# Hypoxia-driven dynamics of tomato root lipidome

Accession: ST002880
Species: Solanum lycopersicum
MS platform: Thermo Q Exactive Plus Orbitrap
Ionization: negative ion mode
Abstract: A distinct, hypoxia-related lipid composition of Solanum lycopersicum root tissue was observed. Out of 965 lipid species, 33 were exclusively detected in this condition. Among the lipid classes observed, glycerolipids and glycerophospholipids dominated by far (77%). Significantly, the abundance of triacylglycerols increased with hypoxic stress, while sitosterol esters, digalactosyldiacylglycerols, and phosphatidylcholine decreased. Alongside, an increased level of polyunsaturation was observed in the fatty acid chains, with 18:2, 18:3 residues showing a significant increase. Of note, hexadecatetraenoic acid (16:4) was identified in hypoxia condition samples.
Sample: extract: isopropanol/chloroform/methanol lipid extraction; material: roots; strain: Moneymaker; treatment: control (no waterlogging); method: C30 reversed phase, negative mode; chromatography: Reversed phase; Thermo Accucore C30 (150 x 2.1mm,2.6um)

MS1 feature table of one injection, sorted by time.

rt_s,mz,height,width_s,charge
331,383.259,9.2e4,25,-
331,429.195,8.4e4,14,-
331,428.187,7.4e4,24,-
331,547.328,7.2e4,13,-
331,152.034,6.7e4,21,-
331,157.983,6.7e4,27,-
333,339.233,4.0e5,25,1
333,279.233,3.9e5,19,1
333,115.924,2.1e5,148,-
333,158.981,2.0e5,36,-
333,158.969,1.9e5,13,-
333,325.239,1.5e5,17,1
333,112.988,1.4e5,60,-
333,144.959,1.3e5,40,-
333,395.153,6.6e4,11,-
333,496.973,6.6e4,27,-
334,425.159,3.0e5,9,-
334,115.960,2.0e5,16,-
334,159.039,1.8e5,21,-
334,538.133,1.7e5,22,-
334,539.135,9.8e4,9,-
334,248.960,7.1e4,22,-
334,377.164,7.0e4,9,-
336,116.924,1.2e5,46,-
336,610.950,6.8e4,27,-
336,100.929,5.9e4,36,-
337,112.998,6.1e4,21,-
339,115.915,2.2e5,41,-
339,115.961,1.8e5,5,-
339,118.931,1.5e5,113,-
339,313.239,1.4e5,30,-
339,144.916,1.3e5,27,-
339,116.886,1.0e5,44,-
339,116.969,8.5e4,10,-
339,132.872,6.0e4,88,-
342,386.140,1.4e5,13,1
342,341.143,1.3e5,21,-
342,144.928,1.3e5,65,-
345,115.959,2.0e5,19,-
345,116.924,1.3e5,59,-
